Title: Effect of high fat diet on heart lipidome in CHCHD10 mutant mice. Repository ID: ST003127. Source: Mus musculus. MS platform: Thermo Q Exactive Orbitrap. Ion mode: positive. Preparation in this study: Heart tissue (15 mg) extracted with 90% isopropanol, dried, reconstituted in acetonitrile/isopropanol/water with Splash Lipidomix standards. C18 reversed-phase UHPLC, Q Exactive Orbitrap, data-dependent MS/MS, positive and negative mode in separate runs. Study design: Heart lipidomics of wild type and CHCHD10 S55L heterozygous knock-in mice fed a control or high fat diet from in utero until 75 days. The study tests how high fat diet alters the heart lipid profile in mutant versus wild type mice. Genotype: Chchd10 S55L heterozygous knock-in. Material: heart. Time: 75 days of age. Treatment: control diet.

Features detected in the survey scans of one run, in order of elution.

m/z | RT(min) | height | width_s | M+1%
806.568 | 22.18 | 1.1e6 | 5 | -
813.684 | 22.18 | 1.0e6 | 41 | 45
794.565 | 22.18 | 1.0e6 | 5 | -
612.607 | 22.18 | 8.4e5 | 12 | 36
994.821 | 22.18 | 7.1e5 | 8 | 71
636.555 | 22.18 | 7.0e5 | 5 | -
759.636 | 22.18 | 5.7e5 | 4 | -
748.527 | 22.18 | 5.1e5 | 7 | -
766.536 | 22.18 | 5.0e5 | 8 | -
790.536 | 22.18 | 3.7e5 | 8 | -
619.506 | 22.18 | 3.3e5 | 7 | -
607.566 | 22.20 | 3.1e6 | 13 | 47
749.748 | 22.20 | 2.5e6 | 13 | 62
537.522 | 22.20 | 2.4e6 | 7 | 35
686.584 | 22.20 | 2.2e6 | 12 | 48
589.555 | 22.20 | 1.9e6 | 14 | 45
692.665 | 22.20 | 1.3e6 | 14 | 45
555.534 | 22.20 | 1.3e6 | 7 | 52
706.680 | 22.20 | 9.9e5 | 8 | 49
682.634 | 22.20 | 5.1e5 | 11 | -
638.606 | 22.20 | 2.7e5 | 8 | -
692.618 | 22.22 | 3.5e6 | 8 | 46
846.693 | 22.22 | 3.2e6 | 9 | 53
735.732 | 22.22 | 1.8e6 | 14 | 52
654.638 | 22.22 | 9.5e5 | 12 | 53
697.573 | 22.22 | 8.9e5 | 8 | 48
786.637 | 22.22 | 5.7e5 | 19 | 44
721.717 | 22.22 | 5.5e5 | 14 | 50
755.588 | 22.22 | 4.3e5 | 12 | -
937.744 | 22.22 | 4.2e5 | 19 | -
610.611 | 22.22 | 4.0e5 | 8 | 42
365.304 | 22.22 | 2.9e5 | 9 | -
566.588 | 22.22 | 2.4e5 | 6 | -
872.708 | 22.24 | 4.2e6 | 11 | 55
780.669 | 22.24 | 1.2e6 | 11 | 50
754.654 | 22.24 | 1.0e6 | 9 | 50
680.665 | 22.24 | 7.2e5 | 8 | -
894.691 | 22.24 | 4.1e5 | 11 | 52
264.268 | 22.24 | 4.1e5 | 11 | -
760.618 | 22.24 | 3.3e5 | 8 | 60
684.650 | 22.24 | 3.3e5 | 14 | 52
723.732 | 22.26 | 2.5e6 | 8 | 51
580.602 | 22.26 | 2.0e6 | 8 | 40
660.568 | 22.26 | 1.9e6 | 8 | 45
709.717 | 22.26 | 1.7e6 | 8 | 52
666.649 | 22.26 | 1.1e6 | 8 | 40
586.591 | 22.26 | 8.4e5 | 8 | 45
695.698 | 22.26 | 4.6e5 | 8 | 49
831.731 | 22.26 | 2.9e5 | 12 | 62
708.649 | 22.26 | 2.7e5 | 15 | -
369.336 | 22.26 | 2.6e5 | 11 | -
674.643 | 22.26 | 2.4e5 | 8 | -
843.730 | 22.30 | 2.3e6 | 13 | 58
624.592 | 22.30 | 7.6e5 | 17 | 41
846.636 | 22.30 | 3.5e5 | 6 | 52
826.710 | 22.30 | 3.0e5 | 15 | -
824.654 | 22.32 | 3.0e6 | 9 | 58
607.616 | 22.32 | 8.1e5 | 13 | 27
909.713 | 22.34 | 3.5e5 | 8 | 55
773.625 | 22.34 | 2.9e5 | 7 | -
606.690 | 22.34 | 2.4e5 | 8 | -
749.547 | 22.36 | 1.5e6 | 7 | -
906.773 | 22.36 | 1.5e6 | 27 | -
932.789 | 22.36 | 1.0e6 | 28 | 61
765.522 | 22.36 | 4.5e5 | 7 | -
898.723 | 22.36 | 4.3e5 | 21 | 51
981.277 | 22.38 | 2.4e6 | 8 | 77
768.670 | 22.38 | 2.3e6 | 10 | 54
980.277 | 22.38 | 2.1e6 | 8 | -
792.552 | 22.38 | 1.2e6 | 11 | 44
771.603 | 22.38 | 6.1e5 | 7 | 31
626.590 | 22.38 | 4.3e5 | 8 | -
571.472 | 22.38 | 3.6e5 | 14 | 50
718.634 | 22.40 | 6.5e5 | 15 | -
878.743 | 22.40 | 5.2e5 | 13 | -
879.743 | 22.40 | 5.0e5 | 19 | 78
820.701 | 22.40 | 4.0e5 | 11 | 73
982.782 | 22.40 | 3.4e5 | 7 | 53
495.404 | 22.40 | 2.8e5 | 8 | -
988.851 | 22.40 | 2.8e5 | 12 | 63
645.488 | 22.40 | 2.5e5 | 11 | 47
651.647 | 22.42 | 3.0e6 | 8 | 25
794.686 | 22.42 | 2.6e6 | 11 | 63
904.758 | 22.42 | 2.4e6 | 12 | 67
830.661 | 22.42 | 1.6e6 | 8 | 51
930.774 | 22.42 | 1.5e6 | 13 | 69
657.582 | 22.42 | 1.4e6 | 8 | -
812.696 | 22.42 | 1.2e6 | 12 | -
680.618 | 22.42 | 1.1e6 | 12 | 47
674.607 | 22.42 | 7.8e5 | 12 | -
1035.759 | 22.42 | 5.2e5 | 9 | 90
621.486 | 22.42 | 4.6e5 | 7 | 43
1014.786 | 22.42 | 3.6e5 | 7 | 99
1008.797 | 22.42 | 3.4e5 | 7 | -
654.602 | 22.44 | 1.8e6 | 8 | 50
1030.804 | 22.44 | 1.4e6 | 13 | 80
806.685 | 22.44 | 5.2e5 | 12 | 71
1004.787 | 22.44 | 5.0e5 | 6 | 69
1061.773 | 22.44 | 4.2e5 | 11 | 81
677.661 | 22.44 | 3.6e5 | 11 | -
744.647 | 22.44 | 3.2e5 | 6 | -
628.583 | 22.44 | 3.0e5 | 6 | -
854.734 | 22.44 | 2.8e5 | 18 | -
1040.800 | 22.44 | 2.8e5 | 9 | -
738.058 | 22.44 | 2.7e5 | 52 | -
662.643 | 22.46 | 3.3e6 | 12 | 47
1056.819 | 22.46 | 2.5e6 | 11 | 64
644.633 | 22.46 | 2.4e6 | 12 | 44
633.580 | 22.46 | 1.4e6 | 8 | -
650.608 | 22.46 | 5.8e5 | 7 | 37
646.611 | 22.46 | 5.1e5 | 9 | 52
698.663 | 22.46 | 4.7e5 | 12 | 55
784.699 | 22.46 | 3.2e5 | 9 | -
389.304 | 22.46 | 3.1e5 | 11 | -
797.643 | 22.47 | 4.8e6 | 8 | 70
613.570 | 22.47 | 3.2e6 | 8 | -
835.598 | 22.47 | 2.7e6 | 9 | 67
841.679 | 22.47 | 2.4e6 | 9 | 52
815.592 | 22.47 | 1.3e6 | 5 | -
856.717 | 22.47 | 7.8e5 | 7 | 45
860.704 | 22.47 | 5.4e5 | 9 | 56
886.721 | 22.47 | 5.2e5 | 8 | 79
515.424 | 22.47 | 3.3e5 | 11 | -
392.287 | 22.47 | 3.0e5 | 94 | -
668.653 | 22.49 | 3.9e6 | 9 | 42
658.610 | 22.49 | 2.7e6 | 6 | 32
1170.850 | 22.49 | 1.7e6 | 8 | 77
627.535 | 22.49 | 1.2e6 | 8 | 54
888.765 | 22.49 | 7.5e5 | 14 | 59
825.484 | 22.49 | 4.0e5 | 5 | -
673.517 | 22.49 | 4.0e5 | 7 | 70
619.566 | 22.49 | 3.8e5 | 12 | 56
719.637 | 22.49 | 3.7e5 | 15 | -
674.584 | 22.49 | 3.6e5 | 5 | -
1039.792 | 22.49 | 3.3e5 | 11 | -
676.999 | 22.49 | 3.2e5 | 19 | -
695.010 | 22.49 | 3.2e5 | 11 | -
666.638 | 22.49 | 2.6e5 | 9 | -
675.588 | 22.49 | 2.6e5 | 9 | -
827.712 | 22.49 | 2.4e5 | 19 | -
737.748 | 22.51 | 3.4e6 | 7 | 49
723.732 | 22.51 | 3.1e6 | 7 | 52
680.664 | 22.51 | 1.8e6 | 7 | 45
709.717 | 22.51 | 1.0e6 | 8 | 53
796.632 | 22.51 | 9.9e5 | 13 | -
600.606 | 22.51 | 9.5e5 | 6 | 43
914.780 | 22.51 | 5.5e5 | 13 | 67
1153.825 | 22.51 | 4.4e5 | 9 | -
853.727 | 22.51 | 3.9e5 | 13 | -
917.711 | 22.51 | 3.7e5 | 19 | -
282.279 | 22.51 | 3.4e5 | 9 | -
840.726 | 22.51 | 3.0e5 | 8 | -
1016.799 | 22.51 | 2.9e5 | 13 | -
611.184 | 22.51 | 2.4e5 | 6 | -
1058.819 | 22.53 | 9.9e5 | 12 | 69
532.411 | 22.53 | 9.8e5 | 91 | -
694.681 | 22.53 | 9.3e5 | 8 | 39
823.714 | 22.53 | 3.8e5 | 5 | -
1075.840 | 22.53 | 3.4e5 | 6 | -
1082.832 | 22.53 | 3.1e5 | 9 | -
264.268 | 22.53 | 2.6e5 | 6 | -
778.799 | 22.53 | 2.6e5 | 5 | -
547.471 | 22.55 | 2.5e6 | 9 | 36
656.581 | 22.55 | 1.4e6 | 18 | -
676.622 | 22.55 | 9.9e5 | 8 | 49
700.624 | 22.55 | 8.0e5 | 9 | 49
1146.849 | 22.55 | 2.7e5 | 6 | -
682.597 | 22.57 | 1.8e6 | 7 | -
659.594 | 22.57 | 1.6e6 | 10 | 51
683.599 | 22.57 | 1.5e6 | 8 | 42
708.611 | 22.57 | 1.4e6 | 8 | 58
934.804 | 22.57 | 1.3e6 | 22 | 51
908.789 | 22.57 | 7.0e5 | 22 | 70
916.705 | 22.57 | 5.0e5 | 22 | -
1006.780 | 22.57 | 4.4e5 | 9 | 67
895.737 | 22.57 | 3.9e5 | 20 | -
930.722 | 22.57 | 3.8e5 | 22 | -
389.345 | 22.57 | 2.6e5 | 6 | -
990.784 | 22.57 | 2.3e5 | 8 | -
799.644 | 22.59 | 1.5e6 | 13 | 30
1054.294 | 22.59 | 1.1e6 | 6 | 95
832.700 | 22.59 | 9.0e5 | 14 | 53
858.718 | 22.59 | 6.7e5 | 12 | 77
720.686 | 22.59 | 5.1e5 | 8 | -
734.569 | 22.59 | 3.8e5 | 20 | -
337.273 | 22.61 | 2.8e6 | 23 | 33
617.512 | 22.61 | 2.3e6 | 12 | 45
833.471 | 22.61 | 2.2e6 | 13 | 58
621.629 | 22.61 | 1.7e6 | 9 | 37
851.480 | 22.61 | 1.0e6 | 15 | 51
1188.754 | 22.61 | 4.0e5 | 7 | -
798.680 | 22.61 | 3.2e5 | 32 | -
882.716 | 22.61 | 2.6e5 | 12 | -
722.749 | 22.61 | 2.5e5 | 9 | -
1186.766 | 22.61 | 2.3e5 | 6 | -
694.633 | 22.63 | 4.9e6 | 12 | 53
850.498 | 22.63 | 1.7e6 | 13 | -
1169.739 | 22.63 | 1.0e6 | 10 | 71
782.684 | 22.63 | 8.5e5 | 13 | 49
572.524 | 22.63 | 3.8e5 | 20 | -
